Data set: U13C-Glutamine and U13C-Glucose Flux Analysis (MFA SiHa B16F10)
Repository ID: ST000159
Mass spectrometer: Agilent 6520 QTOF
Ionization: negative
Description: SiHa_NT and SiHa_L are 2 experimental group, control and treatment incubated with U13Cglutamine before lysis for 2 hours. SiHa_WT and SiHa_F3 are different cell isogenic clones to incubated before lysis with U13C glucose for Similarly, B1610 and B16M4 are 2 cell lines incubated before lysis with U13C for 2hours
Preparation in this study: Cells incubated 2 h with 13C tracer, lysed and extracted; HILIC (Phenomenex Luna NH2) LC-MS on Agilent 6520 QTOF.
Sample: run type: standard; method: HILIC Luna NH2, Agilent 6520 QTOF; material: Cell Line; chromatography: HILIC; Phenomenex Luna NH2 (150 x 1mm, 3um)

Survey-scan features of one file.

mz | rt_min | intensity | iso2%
491.806 | 20.06 | 8.4e2 | -
418.248 | 20.06 | 8.2e2 | -
211.075 | 20.06 | 8.0e2 | -
294.990 | 20.08 | 1.8e3 | -
432.829 | 20.08 | 9.4e2 | -
337.061 | 20.08 | 8.4e2 | -
255.230 | 20.08 | 8.2e2 | -
489.287 | 20.08 | 7.9e2 | -
271.095 | 20.08 | 7.8e2 | -
612.782 | 20.10 | 1.4e3 | 48
423.278 | 20.10 | 9.8e2 | -
235.111 | 20.10 | 8.8e2 | -
407.272 | 20.10 | 8.8e2 | -
421.515 | 20.10 | 7.8e2 | -
435.284 | 20.11 | 1.0e3 | -
210.927 | 20.11 | 9.1e2 | -
681.792 | 20.11 | 8.6e2 | -
786.045 | 20.11 | 8.2e2 | -
330.899 | 20.11 | 7.9e2 | -
253.019 | 20.13 | 1.3e3 | -
208.070 | 20.13 | 1.1e3 | -
351.862 | 20.13 | 1.1e3 | -
217.100 | 20.13 | 8.0e2 | -
229.011 | 20.15 | 2.0e3 | -
137.937 | 20.15 | 1.2e3 | -
259.021 | 20.16 | 1.7e3 | -
312.985 | 20.16 | 9.7e2 | -
551.817 | 20.16 | 9.5e2 | -
463.279 | 20.16 | 8.6e2 | -
383.045 | 20.18 | 1.6e3 | -
177.033 | 20.18 | 8.9e2 | -
208.066 | 20.20 | 1.2e3 | -
270.891 | 20.20 | 9.3e2 | -
640.782 | 20.20 | 8.9e2 | -
537.807 | 20.20 | 8.6e2 | -
607.381 | 20.20 | 8.3e2 | -
275.014 | 20.21 | 1.2e3 | -
448.998 | 20.21 | 1.1e3 | -
304.012 | 20.21 | 1.1e3 | -
254.958 | 20.21 | 8.5e2 | -
264.006 | 20.23 | 1.7e3 | -
809.118 | 20.23 | 8.4e2 | -
264.002 | 20.25 | 1.7e3 | -
554.815 | 20.25 | 1.2e3 | -
214.916 | 20.26 | 1.5e3 | -
289.036 | 20.26 | 9.7e2 | -
159.893 | 20.26 | 9.5e2 | -
358.880 | 20.26 | 8.9e2 | -
376.857 | 20.28 | 1.2e3 | -
438.545 | 20.28 | 1.0e3 | -
354.953 | 20.28 | 9.4e2 | -
538.948 | 20.28 | 9.0e2 | -
408.012 | 20.30 | 1.8e3 | -
413.824 | 20.30 | 1.7e3 | -
645.925 | 20.30 | 1.3e3 | -
398.548 | 20.30 | 9.1e2 | -
623.943 | 20.31 | 1.9e3 | -
517.971 | 20.31 | 1.2e3 | -
265.002 | 20.33 | 1.2e3 | -
304.920 | 20.35 | 1.2e3 | -
595.797 | 20.35 | 9.3e2 | -
177.039 | 20.35 | 9.2e2 | -
397.040 | 20.35 | 9.1e2 | -
661.944 | 20.35 | 8.3e2 | -
193.054 | 20.35 | 8.1e2 | -
350.457 | 20.36 | 1.6e3 | -
983.006 | 20.36 | 1.5e3 | -
134.971 | 20.36 | 1.5e3 | -
412.917 | 20.36 | 1.1e3 | -
341.451 | 20.36 | 1.0e3 | -
415.043 | 20.36 | 9.2e2 | -
997.010 | 20.36 | 7.7e2 | -
356.853 | 20.36 | 7.7e2 | -
257.924 | 20.38 | 1.7e3 | -
428.031 | 20.38 | 1.6e3 | -
543.944 | 20.38 | 1.5e3 | -
275.105 | 20.38 | 1.2e3 | -
398.943 | 20.38 | 1.1e3 | -
256.962 | 20.38 | 8.1e2 | -
418.920 | 20.40 | 1.3e3 | -
260.920 | 20.40 | 1.2e3 | -
625.930 | 20.40 | 1.1e3 | -
306.988 | 20.40 | 1.1e3 | -
566.950 | 20.40 | 9.7e2 | -
347.211 | 20.40 | 9.4e2 | -
380.439 | 20.40 | 8.6e2 | -
535.078 | 20.40 | 7.6e2 | -
340.938 | 20.41 | 1.9e3 | -
517.472 | 20.41 | 1.4e3 | -
514.953 | 20.41 | 1.2e3 | -
285.044 | 20.41 | 9.7e2 | -
361.190 | 20.41 | 8.8e2 | -
408.017 | 20.43 | 1.6e3 | -
411.551 | 20.43 | 1.5e3 | -
259.017 | 20.43 | 1.5e3 | -
514.945 | 20.43 | 1.4e3 | -
260.918 | 20.43 | 1.3e3 | -
691.974 | 20.43 | 1.1e3 | -
700.790 | 20.43 | 1.1e3 | -
255.233 | 20.43 | 1.1e3 | -
583.966 | 20.43 | 1.1e3 | -
485.988 | 20.43 | 9.9e2 | -
270.694 | 20.43 | 9.2e2 | -
447.515 | 20.43 | 8.5e2 | -
548.944 | 20.43 | 7.9e2 | -
392.905 | 20.45 | 2.1e3 | -
311.468 | 20.45 | 1.9e3 | -
503.997 | 20.45 | 1.8e3 | -
438.549 | 20.45 | 1.5e3 | -
276.881 | 20.45 | 1.2e3 | -
264.476 | 20.45 | 1.2e3 | -
589.974 | 20.45 | 9.4e2 | -
394.903 | 20.45 | 9.1e2 | -
297.023 | 20.45 | 9.1e2 | -
235.110 | 20.45 | 9.0e2 | -
372.040 | 20.45 | 8.5e2 | -
311.964 | 20.45 | 8.2e2 | -
684.784 | 20.45 | 7.6e2 | -
655.796 | 20.46 | 1.4e3 | -
418.525 | 20.46 | 1.1e3 | -
466.510 | 20.46 | 9.1e2 | -
285.095 | 20.46 | 8.6e2 | -
341.943 | 20.46 | 8.0e2 | -
312.985 | 20.48 | 1.0e3 | -
544.844 | 20.48 | 9.1e2 | -
283.265 | 20.48 | 9.1e2 | -
559.812 | 20.48 | 8.7e2 | -
347.055 | 20.48 | 7.9e2 | -
449.003 | 20.50 | 1.0e3 | -
376.854 | 20.50 | 8.6e2 | -
322.677 | 20.50 | 8.3e2 | -
525.985 | 20.50 | 8.1e2 | -
177.035 | 20.51 | 1.4e3 | -
150.934 | 20.51 | 1.3e3 | -
192.066 | 20.51 | 9.7e2 | -
683.790 | 20.51 | 8.7e2 | -
341.456 | 20.53 | 9.5e2 | -
248.972 | 20.55 | 2.0e3 | -
176.924 | 20.55 | 2.0e3 | -
418.915 | 20.55 | 1.0e3 | -
304.171 | 20.55 | 9.4e2 | -
271.096 | 20.55 | 8.8e2 | -
264.001 | 20.56 | 1.7e3 | -
318.150 | 20.56 | 9.8e2 | -
285.099 | 20.56 | 8.4e2 | -
285.048 | 20.58 | 1.2e3 | -
233.043 | 20.58 | 1.2e3 | -
312.980 | 20.58 | 1.0e3 | -
319.888 | 20.58 | 8.8e2 | -
597.821 | 20.58 | 7.7e2 | -
252.925 | 20.60 | 1.0e3 | -
595.797 | 20.61 | 1.5e3 | -
176.974 | 20.61 | 1.0e3 | -
198.997 | 20.61 | 9.5e2 | -
193.055 | 20.61 | 9.4e2 | -
254.955 | 20.61 | 9.0e2 | -
613.790 | 20.61 | 8.5e2 | -
259.018 | 20.63 | 1.4e3 | -
432.263 | 20.63 | 1.3e3 | -
306.078 | 20.63 | 1.3e3 | -
581.365 | 20.63 | 8.6e2 | -
195.032 | 20.65 | 1.9e3 | -
340.937 | 20.65 | 1.3e3 | -
397.040 | 20.65 | 8.7e2 | -
450.292 | 20.66 | 9.5e2 | -
319.015 | 20.66 | 9.3e2 | -
597.814 | 20.66 | 9.0e2 | -
141.013 | 20.66 | 8.3e2 | -
351.863 | 20.66 | 8.0e2 | -
596.819 | 20.68 | 1.6e3 | -
434.291 | 20.68 | 1.2e3 | -
210.926 | 20.68 | 1.1e3 | -
261.126 | 20.68 | 7.9e2 | -
493.314 | 20.70 | 9.4e2 | -
358.879 | 20.71 | 1.1e3 | -
137.936 | 20.73 | 1.3e3 | -
593.776 | 20.75 | 8.8e2 | -
159.892 | 20.76 | 1.1e3 | -
261.130 | 20.76 | 9.7e2 | -
177.039 | 20.76 | 9.5e2 | -
550.768 | 20.76 | 9.2e2 | -
319.011 | 20.76 | 7.8e2 | -
208.935 | 20.78 | 2.0e3 | -
192.069 | 20.78 | 1.4e3 | -
448.267 | 20.78 | 9.6e2 | -
351.858 | 20.78 | 8.8e2 | -
403.557 | 20.78 | 8.0e2 | -
613.784 | 20.78 | 7.8e2 | -
177.896 | 20.80 | 1.0e3 | -
672.754 | 20.80 | 9.5e2 | -
400.867 | 20.80 | 9.3e2 | -
306.991 | 20.80 | 8.9e2 | -
288.909 | 20.80 | 8.4e2 | -
422.529 | 20.80 | 8.4e2 | -
254.907 | 20.81 | 1.3e3 | -
192.066 | 20.81 | 1.2e3 | -
431.834 | 20.81 | 1.2e3 | -
551.814 | 20.81 | 1.0e3 | -
98.952 | 20.83 | 1.3e3 | -
423.273 | 20.83 | 1.1e3 | -
152.930 | 20.83 | 9.6e2 | -
356.998 | 20.83 | 9.4e2 | -
270.887 | 20.83 | 9.4e2 | -
593.779 | 20.83 | 9.0e2 | -
318.146 | 20.83 | 8.4e2 | -
596.814 | 20.85 | 1.7e3 | -
193.056 | 20.85 | 8.9e2 | -
491.802 | 20.85 | 8.2e2 | -
275.880 | 20.86 | 1.3e3 | -
465.288 | 20.86 | 7.8e2 | -
358.881 | 20.88 | 1.3e3 | -
478.841 | 20.88 | 1.2e3 | -
157.123 | 20.90 | 1.3e3 | -
354.956 | 20.90 | 9.8e2 | -
630.793 | 20.90 | 8.8e2 | -
285.045 | 20.90 | 8.6e2 | -
492.804 | 20.90 | 7.8e2 | -
320.889 | 20.90 | 7.6e2 | -
437.969 | 20.91 | 9.1e2 | -
404.231 | 20.93 | 9.2e2 | -
306.075 | 20.95 | 1.5e3 | -
177.036 | 20.95 | 1.2e3 | -
304.168 | 20.95 | 9.0e2 | -
312.982 | 20.95 | 8.4e2 | -
428.838 | 20.96 | 1.1e3 | -
463.273 | 20.96 | 9.8e2 | -
347.212 | 20.96 | 9.5e2 | -
192.071 | 20.96 | 9.4e2 | -
376.861 | 20.96 | 8.9e2 | -
444.942 | 20.98 | 1.3e3 | -
198.999 | 20.98 | 8.0e2 | -
317.890 | 20.98 | 7.9e2 | -
407.275 | 20.98 | 7.6e2 | -
259.018 | 21.00 | 1.6e3 | -
434.972 | 21.00 | 1.1e3 | -
198.952 | 21.01 | 1.3e3 | -
516.799 | 21.01 | 1.1e3 | -
260.919 | 21.03 | 1.5e3 | -
271.096 | 21.03 | 8.6e2 | -
461.290 | 21.05 | 1.4e3 | -
418.913 | 21.05 | 1.1e3 | -
358.454 | 21.05 | 1.1e3 | -
285.097 | 21.05 | 9.4e2 | -
252.925 | 21.06 | 1.4e3 | -
304.917 | 21.06 | 7.6e2 | -
465.986 | 21.08 | 1.2e3 | -
604.812 | 21.08 | 1.0e3 | -
464.990 | 21.10 | 2.0e3 | -
226.941 | 21.10 | 1.9e3 | -
623.828 | 21.10 | 9.9e2 | -
604.969 | 21.10 | 8.0e2 | -
158.926 | 21.11 | 1.6e3 | -
78.960 | 21.11 | 1.3e3 | -
376.857 | 21.11 | 1.1e3 | -
397.041 | 21.11 | 1.0e3 | -
198.954 | 21.11 | 8.4e2 | -
563.941 | 21.13 | 1.7e3 | -
340.941 | 21.13 | 1.6e3 | -
519.994 | 21.13 | 1.4e3 | -
621.826 | 21.13 | 1.3e3 | -
192.068 | 21.13 | 1.1e3 | -
428.840 | 21.13 | 9.8e2 | -
340.935 | 21.15 | 1.5e3 | -
289.034 | 21.15 | 1.0e3 | -
582.948 | 21.15 | 9.9e2 | -
141.016 | 21.15 | 9.7e2 | -
958.977 | 21.15 | 8.0e2 | -
259.022 | 21.16 | 1.5e3 | -
252.923 | 21.16 | 1.3e3 | -
177.895 | 21.16 | 9.4e2 | -
175.956 | 21.16 | 8.2e2 | -
598.821 | 21.16 | 8.2e2 | -
201.026 | 21.16 | 7.6e2 | -
259.921 | 21.18 | 1.9e3 | -
424.006 | 21.18 | 1.4e3 | -
372.971 | 21.18 | 1.3e3 | -
265.004 | 21.18 | 1.1e3 | -
406.247 | 21.18 | 1.1e3 | -
208.071 | 21.18 | 1.1e3 | -
382.553 | 21.18 | 1.1e3 | -
404.232 | 21.18 | 1.0e3 | -
435.281 | 21.18 | 9.9e2 | -
254.954 | 21.18 | 9.7e2 | -
192.909 | 21.20 | 1.7e3 | -
521.852 | 21.20 | 1.1e3 | -
379.912 | 21.20 | 1.0e3 | -
559.934 | 21.21 | 1.3e3 | -
193.053 | 21.21 | 7.8e2 | -
259.019 | 21.23 | 1.4e3 | -
176.973 | 21.23 | 1.4e3 | -
138.936 | 21.23 | 1.3e3 | -
786.758 | 21.23 | 8.5e2 | -
379.908 | 21.25 | 1.4e3 | -
699.797 | 21.25 | 1.2e3 | -
285.048 | 21.25 | 1.1e3 | -
804.771 | 21.25 | 8.2e2 | -
502.837 | 21.26 | 1.7e3 | -
423.270 | 21.26 | 8.8e2 | -
294.991 | 21.28 | 1.5e3 | -
576.820 | 21.28 | 8.0e2 | -
701.790 | 21.28 | 7.9e2 | -
465.284 | 21.28 | 7.9e2 | -
260.918 | 21.30 | 1.3e3 | -
400.863 | 21.30 | 1.2e3 | -
561.813 | 21.30 | 1.0e3 | -
270.888 | 21.30 | 9.1e2 | -
351.862 | 21.31 | 1.0e3 | -
624.824 | 21.31 | 8.6e2 | -
217.103 | 21.31 | 8.3e2 | -
543.847 | 21.31 | 7.7e2 | -
475.297 | 21.33 | 1.0e3 | -
537.802 | 21.35 | 1.2e3 | -
265.001 | 21.35 | 9.4e2 | -
741.754 | 21.35 | 8.1e2 | -
318.148 | 21.36 | 1.0e3 | -
492.802 | 21.36 | 9.3e2 | -
702.797 | 21.36 | 9.2e2 | -
416.271 | 21.38 | 1.3e3 | -
604.818 | 21.38 | 9.4e2 | -
576.825 | 21.38 | 7.8e2 | -
306.076 | 21.40 | 1.4e3 | -
759.768 | 21.40 | 1.2e3 | -
340.978 | 21.40 | 9.1e2 | -
607.381 | 21.40 | 8.3e2 | -
192.912 | 21.41 | 1.4e3 | -
372.968 | 21.41 | 1.3e3 | -
516.804 | 21.41 | 1.3e3 | -
275.016 | 21.41 | 9.2e2 | -
432.832 | 21.43 | 1.2e3 | -
337.061 | 21.43 | 1.1e3 | -
295.889 | 21.43 | 7.9e2 | -
358.878 | 21.45 | 1.4e3 | -
253.022 | 21.45 | 1.2e3 | -
461.294 | 21.45 | 1.1e3 | -
330.904 | 21.45 | 7.6e2 | -
286.910 | 21.46 | 1.8e3 | -
463.277 | 21.46 | 8.9e2 | -
435.279 | 21.48 | 8.9e2 | -
553.821 | 21.50 | 1.9e3 | -
361.189 | 21.50 | 1.0e3 | -
551.819 | 21.50 | 1.0e3 | -
381.906 | 21.50 | 8.5e2 | -
254.957 | 21.51 | 1.0e3 | -
742.069 | 21.51 | 8.2e2 | -
478.841 | 21.53 | 1.6e3 | -
176.978 | 21.53 | 1.2e3 | -
271.099 | 21.53 | 7.9e2 | -
235.111 | 21.55 | 1.0e3 | -
459.830 | 21.55 | 9.9e2 | -
672.754 | 21.55 | 9.7e2 | -
516.846 | 21.56 | 8.5e2 | -
270.888 | 21.58 | 1.0e3 | -
288.951 | 21.58 | 8.2e2 | -
294.987 | 21.60 | 1.0e3 | -
561.816 | 21.60 | 9.3e2 | -
475.033 | 21.60 | 8.1e2 | -
804.769 | 21.60 | 8.0e2 | -
538.802 | 21.60 | 7.8e2 | -
475.302 | 21.61 | 1.6e3 | -
195.032 | 21.61 | 1.5e3 | -
192.910 | 21.61 | 1.5e3 | -
259.014 | 21.61 | 1.1e3 | -
423.275 | 21.61 | 1.1e3 | -
521.846 | 21.61 | 1.0e3 | -
698.753 | 21.61 | 9.0e2 | -
742.758 | 21.63 | 1.1e3 | -
477.284 | 21.63 | 8.0e2 | -
177.038 | 21.65 | 1.2e3 | -
630.792 | 21.65 | 1.2e3 | -
198.954 | 21.65 | 1.0e3 | -
400.864 | 21.66 | 1.4e3 | -
491.803 | 21.66 | 1.0e3 | -
444.942 | 21.66 | 8.4e2 | -
339.897 | 21.68 | 1.6e3 | -
597.820 | 21.68 | 1.2e3 | -
294.990 | 21.68 | 9.4e2 | -
260.918 | 21.70 | 1.5e3 | -
604.812 | 21.70 | 1.0e3 | -
630.798 | 21.70 | 9.2e2 | -
598.821 | 21.70 | 8.1e2 | -
276.930 | 21.70 | 7.9e2 | -
254.950 | 21.70 | 7.7e2 | -
614.785 | 21.71 | 1.0e3 | -
259.921 | 21.73 | 2.0e3 | -
431.835 | 21.73 | 1.4e3 | -
448.273 | 21.73 | 8.4e2 | -
155.060 | 21.75 | 1.2e3 | -
306.074 | 21.75 | 1.1e3 | -
340.927 | 21.75 | 1.1e3 | -
351.860 | 21.75 | 8.8e2 | -
551.818 | 21.76 | 1.2e3 | -
561.810 | 21.76 | 9.8e2 | -
320.885 | 21.76 | 7.7e2 | -
543.847 | 21.78 | 8.2e2 | -
174.058 | 21.80 | 2.1e3 | -
319.887 | 21.81 | 1.0e3 | -
733.769 | 21.81 | 7.8e2 | -
384.966 | 21.81 | 7.6e2 | -
593.780 | 21.83 | 9.4e2 | -
362.898 | 21.83 | 7.8e2 | -
